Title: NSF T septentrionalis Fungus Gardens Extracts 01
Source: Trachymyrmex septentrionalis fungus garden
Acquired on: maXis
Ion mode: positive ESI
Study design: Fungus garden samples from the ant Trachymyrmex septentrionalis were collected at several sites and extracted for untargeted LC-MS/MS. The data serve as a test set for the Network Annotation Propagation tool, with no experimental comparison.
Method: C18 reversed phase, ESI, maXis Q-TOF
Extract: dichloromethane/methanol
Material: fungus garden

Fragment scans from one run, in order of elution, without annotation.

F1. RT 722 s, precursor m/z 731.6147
strong (>30%): 731.6181
weak (<5%): 219.1811 282.2773 337.2266 354.1833 374.2483 447.2794 461.2140 462.2366 663.5735 713.5508 728.5129 729.5596 729.6381

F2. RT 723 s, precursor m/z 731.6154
strong (>30%): 731.6174
weak (<5%): 189.0508 203.1271 219.1695 301.1591 352.2252 447.3084 474.4718 591.5055 706.8200 728.4723 729.5468 729.5873 729.6778

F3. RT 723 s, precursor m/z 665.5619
strong (>30%): 219.1740 245.0923 301.0586 301.1554 483.2633
medium (5-30%): 177.1250 201.0626 220.1769 239.1194 362.9992 484.2641 523.4719 551.3276 663.5316

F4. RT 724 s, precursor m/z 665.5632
strong (>30%): 219.1759 483.2640
medium (5-30%): 177.1319 245.0963 246.0970 301.0591 301.1540 301.9164 333.1056 484.2717 485.2733 501.2980 523.4885 663.4927

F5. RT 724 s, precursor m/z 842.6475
strong (>30%): 842.6456
medium (5-30%): 731.5252 840.6207
weak (<5%): 183.1709 217.1077 226.1665 319.2640 584.3558 730.5211 813.5847 839.4724 839.6084 840.4974 840.7459

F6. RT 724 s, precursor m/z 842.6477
strong (>30%): 842.6465
medium (5-30%): 840.5016 840.6683
weak (<5%): 275.0986 289.1286 353.3096 375.2481 589.4975 617.5065 644.7297 739.4250 755.1342 839.4654 840.6241

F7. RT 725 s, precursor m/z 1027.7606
strong (>30%): 1027.7585
medium (5-30%): 283.2595 284.2685 309.2771 310.2804 1024.8254
weak (<5%): 261.1345 269.1280 285.2698 354.3084 398.1993 911.6227 957.6548 1023.8189

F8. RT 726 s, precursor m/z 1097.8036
strong (>30%): 1097.7987
medium (5-30%): 309.2782 310.2839 311.2827 1093.8562 1094.8693
weak (<5%): 293.1839 311.2197 323.1147 335.2962 354.3065 367.2276 1092.8542 1095.6993

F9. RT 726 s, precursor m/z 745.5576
strong (>30%): 195.0038 743.5789 745.5560
medium (5-30%): 419.2101 549.4873 551.5089 571.4649 573.4754 575.5039 576.5066 603.5308 633.4310 741.4987 742.5102

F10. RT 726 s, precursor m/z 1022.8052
strong (>30%): 283.2634 309.2798
medium (5-30%): 217.1017 284.2703 299.0549 310.2877 317.0597 443.0942 447.1883 448.1883 603.5350 1019.6787 1020.7134 1022.8092

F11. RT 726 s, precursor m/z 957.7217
strong (>30%): 957.7209
medium (5-30%): 251.2352 283.2608 299.2312 421.2459 563.5060 589.5132 590.5258 767.4887 797.6078 839.4877 954.7536 955.6060 955.7599

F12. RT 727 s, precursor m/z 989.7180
strong (>30%): 563.5026 564.5046
medium (5-30%): 229.0609 278.1545 327.2286 329.2419 399.1889 409.2084 427.2196 565.5089 589.5125 591.5320 592.5428 986.7283

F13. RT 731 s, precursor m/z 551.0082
strong (>30%): 221.1123 230.9344 250.9163 330.9727 367.4496 369.0425 376.4555 376.9620 392.4381 423.4536 453.9821 497.9837 538.2791 545.9545

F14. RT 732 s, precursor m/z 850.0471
strong (>30%): 808.0059
medium (5-30%): 279.0464 299.2644 526.4763 565.5040 566.6072 589.5272 591.4378 745.9758 808.9973 810.0084 834.4985
weak (<5%): 392.1261 686.3470

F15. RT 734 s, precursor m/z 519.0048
strong (>30%): 395.4867 424.4777 442.4821
medium (5-30%): 211.0874 254.9406 312.3827 323.1758 340.0392 347.0190 386.9818 395.9831 433.4817 480.4753 484.7051

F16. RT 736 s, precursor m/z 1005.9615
strong (>30%): 943.9930 1005.9585
medium (5-30%): 250.9482 342.2447 467.6706 556.0068 683.6444 697.6731 715.0057 731.3011 758.8721 861.5167 877.7020 922.0263

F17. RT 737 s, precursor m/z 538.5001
strong (>30%): 214.9196 318.8773 333.0341 351.0289 371.0730 385.4597 398.7726 403.7246 424.4737 442.4696 451.4954 468.2120 489.5503 503.7867

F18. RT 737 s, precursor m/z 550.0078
strong (>30%): 262.8659 397.2715 407.2607 433.9381 434.1963 448.7867 451.4793 453.9434 462.9896 463.1942 480.7387 480.9909 527.8741 540.1978

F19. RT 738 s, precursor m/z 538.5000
strong (>30%): 188.1078 282.8840 386.4771 406.8279 424.4748 433.3854 436.2138 451.4928 455.6523 470.7224 493.1223 498.4905 520.1017 521.1846

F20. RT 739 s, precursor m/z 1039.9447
strong (>30%): 977.9529 995.9522 1021.9399 1039.9468
medium (5-30%): 234.9818 248.8938 266.9135 595.1324 708.0942 789.9910 829.2693 922.0078 993.9454 1005.9496

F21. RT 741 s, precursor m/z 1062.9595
strong (>30%): 922.0012 995.9502 1021.9376 1039.9478 1040.9581
medium (5-30%): 230.8905 269.0175 881.9952 977.9495 977.9966 1005.9648 1019.9554 1022.9391 1037.9550

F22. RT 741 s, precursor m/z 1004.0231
strong (>30%): 943.9908 944.9811
medium (5-30%): 196.0331 230.8851 389.8336 422.3867 426.9653 491.7400 605.5714 688.0277 776.4855 798.0436 804.3091 922.0025

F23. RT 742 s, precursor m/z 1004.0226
strong (>30%): 943.9931
medium (5-30%): 262.8707 267.9339 301.9695 395.3384 401.0585 487.7160 722.8369 750.7587 769.0517 797.5010 837.7678 922.0071 945.0109

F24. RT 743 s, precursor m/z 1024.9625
strong (>30%): 1001.9307 1003.9462 1005.9630
medium (5-30%): 216.9074 308.9323 603.6493 737.8096 890.3423 921.9873 922.0347 985.9407 1002.9460 1011.9429 1024.9589

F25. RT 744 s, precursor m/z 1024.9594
strong (>30%): 983.9243 1001.9421 1002.9395 1003.9357 1005.9673
medium (5-30%): 485.7498 503.9428 826.9485 921.9959 922.0231 1004.0486 1004.9325 1011.9149 1011.9507

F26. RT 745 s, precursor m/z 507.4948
strong (>30%): 306.0386 368.9721 386.4765 395.4790 424.4644 442.4817
medium (5-30%): 164.9914 395.8856 395.9966 432.7511 433.9380 441.4770 452.0019 489.4941

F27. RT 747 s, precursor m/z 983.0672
strong (>30%): 922.0095 923.0225
medium (5-30%): 315.1206 447.3493 542.3021 568.6552 674.3512 675.1038 727.6286 748.2336 771.1467 794.2907 933.2685 980.0020

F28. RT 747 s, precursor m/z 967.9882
strong (>30%): 922.0098
medium (5-30%): 404.9135 431.8849 498.4883 523.9586 676.4172 677.9578 704.4340 745.4679 755.4941 790.0018 791.0070 805.8483 923.0062

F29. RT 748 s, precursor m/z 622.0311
strong (>30%): 622.0266
medium (5-30%): 316.9285 342.3612 378.9005 393.9694 484.7164 489.3115 539.9702 540.0063 541.0026 542.5018 559.1567 587.7136 590.6844

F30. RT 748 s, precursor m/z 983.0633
strong (>30%): 922.0029 923.0078
medium (5-30%): 464.8589 467.0034 542.1304 602.6130 714.7784 721.6482 728.6762 816.7285 856.4829 881.7077 943.9859 945.0197

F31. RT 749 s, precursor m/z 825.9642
strong (>30%): 825.9645
medium (5-30%): 387.7057 405.7664 476.8660 514.6845 537.6069 544.7875 554.7232 624.8574 625.6910 646.6768 741.0453 822.0081 822.0708

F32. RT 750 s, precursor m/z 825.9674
strong (>30%): 825.9641
medium (5-30%): 364.7964 392.3265 583.9423 584.9152 590.1988 594.1785 597.8233 608.1379 613.0897 662.7234 671.0663 784.0115 822.0726

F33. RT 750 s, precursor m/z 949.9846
strong (>30%): 922.0011 945.9841
medium (5-30%): 423.4517 489.4915 621.5472 775.7739 781.5345 812.8240 840.7907 905.4908 922.9945 941.4210 945.0226 947.0178

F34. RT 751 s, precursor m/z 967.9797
strong (>30%): 922.0183
medium (5-30%): 239.0967 327.9514 431.4292 667.7772 711.5164 747.7911 763.7986 790.0016 794.0207 922.1792 923.0219 950.9644 959.9772

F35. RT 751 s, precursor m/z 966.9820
strong (>30%): 922.0086 923.0205
medium (5-30%): 419.9410 435.8970 503.9566 678.8770 716.7121 734.5096 749.1808 755.5144 807.0474 867.6641 896.8450 948.9579

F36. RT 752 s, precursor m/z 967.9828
strong (>30%): 922.0074
medium (5-30%): 239.1039 461.9370 484.3269 502.8968 519.5020 782.5034 790.0040 866.7548 923.0153 940.9889 947.9733 948.9955 949.9745

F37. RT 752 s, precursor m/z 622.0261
strong (>30%): 622.0332
medium (5-30%): 185.0102 308.9315 320.9907 322.9517 323.1375 334.7664 391.9660 428.9183 432.7096 477.9973 512.7936 540.0160 558.0118

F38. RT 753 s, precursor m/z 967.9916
strong (>30%): 922.0040
medium (5-30%): 424.4832 428.3304 440.9498 447.4418 452.8253 452.9060 667.7864 742.7449 782.7695 790.2456 881.1198 909.0314 923.0150

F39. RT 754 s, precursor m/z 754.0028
strong (>30%): 711.9590 712.0074 713.9584
medium (5-30%): 319.0594 392.7945 422.9770 432.8355 467.7362 482.9689 496.6601 512.8324 534.4156 601.7833 601.8239

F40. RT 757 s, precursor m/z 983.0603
strong (>30%): 922.0045
medium (5-30%): 352.8860 469.2856 476.8854 519.9796 666.8170 748.3049 790.0414 889.5852 893.9330 923.0261 944.0114 945.0319 945.0820

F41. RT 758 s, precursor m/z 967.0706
strong (>30%): 922.0025 923.0310
medium (5-30%): 323.8665 346.9496 456.4067 651.8766 682.5605 713.7929 791.0240 794.5832 801.1439 923.9948 940.9998 950.9675

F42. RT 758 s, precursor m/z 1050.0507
strong (>30%): 921.9996 1005.9651 1029.9136 1048.0051
medium (5-30%): 425.8053 483.3038 543.2715 614.9062 675.8113 689.7012 791.0014 881.9734 1011.8970 1047.9203

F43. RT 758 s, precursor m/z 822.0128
strong (>30%): 822.0162
medium (5-30%): 222.9206 304.7978 381.0306 488.8950 531.7446 551.7864 582.0726 617.7115 618.9059 640.7653 721.8889 790.0165 810.8665

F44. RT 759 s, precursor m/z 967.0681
strong (>30%): 921.9949
medium (5-30%): 224.1405 395.9129 432.9614 480.4723 490.0492 497.0229 605.8852 646.6088 691.7621 694.7184 746.4130 923.0142 924.0353

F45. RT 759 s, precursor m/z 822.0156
strong (>30%): 822.0215
medium (5-30%): 180.9562 294.8744 336.0101 338.8422 501.5413 512.3311 600.8386 614.8135 640.7946 647.2418 668.0933 693.9752 783.9669

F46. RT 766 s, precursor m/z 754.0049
strong (>30%): 711.9590 713.9832
medium (5-30%): 392.8272 458.8510 466.8442 478.8911 500.7919 502.9115 536.7277 556.7208 579.5850 588.9185 656.7279 712.9592

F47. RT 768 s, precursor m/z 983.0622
strong (>30%): 922.0088 923.0157 943.9878
medium (5-30%): 375.2862 401.3750 470.8406 478.7860 647.9464 783.6739 792.1147 797.8807 840.5607 856.2407 977.9524

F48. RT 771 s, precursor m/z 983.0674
strong (>30%): 922.0085 923.0157
medium (5-30%): 251.1265 418.9731 469.8536 569.7269 657.6786 685.6901 706.4508 764.6686 812.7236 922.4430 943.9830 944.0470

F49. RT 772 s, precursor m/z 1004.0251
strong (>30%): 943.9958
medium (5-30%): 344.3492 349.9317 542.7109 570.3144 774.3683 881.9867 922.0539 944.9905 964.4941 994.0021
weak (<5%): 698.0452 730.7149 913.0223

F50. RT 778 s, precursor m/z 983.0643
strong (>30%): 922.0082 923.0108
medium (5-30%): 309.2212 437.9240 443.2316 478.7784 480.9875 716.2276 717.5497 718.8815 769.9920 924.0313 943.9614 944.0146

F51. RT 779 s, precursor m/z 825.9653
strong (>30%): 825.9648
medium (5-30%): 303.1979 329.9919 381.1255 388.9175 422.9944 543.2749 576.3621 603.1804 693.9451 822.0134
weak (<5%): 472.8118 537.1341 652.8594

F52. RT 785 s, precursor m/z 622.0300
strong (>30%): 622.0342
medium (5-30%): 287.2326 294.9059 295.1391 370.9807 374.8446 434.8434 438.8554 442.8965 467.7574 476.0141 476.9958 540.0084 558.0215

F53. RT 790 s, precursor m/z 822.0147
strong (>30%): 493.5547 508.9037 538.7926 648.3235 654.8082 657.3985 822.0143
medium (5-30%): 404.9154 485.1739 587.9775 624.8690 630.8018 714.6152 729.9617

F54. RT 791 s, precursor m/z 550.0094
strong (>30%): 199.9938 247.9353 267.9166 304.8625 324.9560 328.9659 331.0403 359.1283 366.9392 372.8906 376.0027 378.1044 419.2188 455.0391

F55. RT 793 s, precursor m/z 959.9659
strong (>30%): 957.9911
medium (5-30%): 385.9194 408.8495 648.8781 709.5126 726.4345 736.0187 767.3797 773.3932 773.6966 789.9958 791.0150 809.7067 922.0103

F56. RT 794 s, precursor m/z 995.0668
strong (>30%): 922.0145
medium (5-30%): 333.9460 518.7653 602.8721 611.5759 718.3729 720.4193 771.4581 798.6176 804.3453 819.8718 861.9240 922.0969 922.9964

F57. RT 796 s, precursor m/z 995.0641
strong (>30%): 922.0023
medium (5-30%): 383.9646 540.6463 587.8071 604.2867 658.1721 715.7049 721.7869 769.1860 782.7106 887.3021 909.8958 923.0148 951.5452

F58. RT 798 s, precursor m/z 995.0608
strong (>30%): 922.0121
medium (5-30%): 413.8661 623.9784 740.7479 844.1943 845.7469 855.3212 923.0002 923.0555 924.0332 962.4608
weak (<5%): 504.8636 710.7227 795.4878

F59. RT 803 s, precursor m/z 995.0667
strong (>30%): 922.0089 923.0120
medium (5-30%): 413.1649 449.8389 568.7125 570.7140 687.7183 726.0635 730.6606 799.1936 805.1661 807.9881 921.7417 922.0986

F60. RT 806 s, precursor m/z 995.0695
strong (>30%): 922.0045
medium (5-30%): 329.0561 385.8235 502.8740 689.7493 704.7417 707.7975 741.8072 742.0170 783.8864 824.6775 838.9070 923.0189 923.9987

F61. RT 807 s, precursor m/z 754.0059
strong (>30%): 711.9596 712.9672
medium (5-30%): 287.9296 350.0087 423.8303 508.9316 518.9241 526.1355 579.9285 598.8367 631.7219 643.9893 713.9615 720.7982

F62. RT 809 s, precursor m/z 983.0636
strong (>30%): 922.0179
medium (5-30%): 461.9889 465.0727 526.4916 577.5329 577.8593 605.8233 658.7167 662.7684 790.6757 807.9108 836.1870 923.0085 943.9629

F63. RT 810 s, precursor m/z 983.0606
strong (>30%): 922.0172
medium (5-30%): 211.1258 359.0419 368.9991 449.3941 464.3661 572.9226 592.4072 613.8046 733.7115 778.2790 923.0154 924.0119 943.9838

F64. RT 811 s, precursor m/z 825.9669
strong (>30%): 825.9626
medium (5-30%): 543.7704 556.7629 822.0228 823.0235
weak (<5%): 362.8775 379.1492 445.9533 544.1217 624.7153 629.8996 661.8114 738.2446 748.2452

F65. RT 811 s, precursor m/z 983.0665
strong (>30%): 922.0079
medium (5-30%): 251.1301 325.2345 510.9497 511.7857 604.8018 649.7903 690.2004 715.9426 725.7589 764.6856 831.7277 923.0268 943.9905

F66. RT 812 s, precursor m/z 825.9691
strong (>30%): 825.9667
medium (5-30%): 362.1251 453.9163 470.9035 477.0435 496.9494 570.8259 640.8115 660.7506 736.8832 789.2369 807.2034 822.0267
weak (<5%): 564.8281

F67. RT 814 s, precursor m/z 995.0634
strong (>30%): 922.0110 923.0203
medium (5-30%): 405.9218 415.9385 480.7791 640.5987 742.6411 754.7903 758.9891 772.3403 789.9855 811.3228 828.6602 925.0179

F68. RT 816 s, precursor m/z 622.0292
strong (>30%): 622.0267
medium (5-30%): 357.2375 377.0426 399.0276 452.7804 459.7733 477.9882 481.1948 499.4115 503.8062 505.1558 540.0012 540.1907 558.0139

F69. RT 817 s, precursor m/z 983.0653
strong (>30%): 922.0128
medium (5-30%): 322.8328 384.1965 424.4734 566.9360 642.8154 657.9534 708.4749 829.9783 848.7703 858.1328 911.9420 923.0258 943.9671

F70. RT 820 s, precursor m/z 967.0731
strong (>30%): 922.0005
medium (5-30%): 577.9539 579.6745 586.9355 601.8377 642.2993 646.7230 652.6669 758.6815 796.7194 921.7801 922.9767 923.0241 956.9415

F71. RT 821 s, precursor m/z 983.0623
strong (>30%): 922.0140
medium (5-30%): 424.0631 474.0049 474.8406 640.8275 671.3038 671.9081 714.8221 787.8676 789.6213 831.0031 923.0045 943.9939 944.9855

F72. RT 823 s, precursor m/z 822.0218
strong (>30%): 822.0184
medium (5-30%): 313.1086 462.7593 462.8034 487.8860 490.9518 528.9589 533.3189 572.1932 608.7348 639.7527 648.7194 649.1043 671.9513

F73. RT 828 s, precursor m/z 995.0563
strong (>30%): 922.0123
medium (5-30%): 322.2372 424.5128 539.5130 540.4866 705.7511 756.9506 787.9907 819.9238 843.9608 880.9324 909.6495 922.0862 923.0303

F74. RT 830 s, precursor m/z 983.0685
strong (>30%): 922.0038 923.0222
medium (5-30%): 231.0929 420.5149 498.7722 560.9049 569.7657 604.8798 704.9178 722.7696 747.9176 789.9818 793.6940 944.0059

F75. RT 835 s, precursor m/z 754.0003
strong (>30%): 711.9521
medium (5-30%): 312.8588 344.7536 380.0775 437.3344 510.9401 546.9540 572.1509 581.9428 590.8708 596.9741 639.0181 663.8455 712.9352
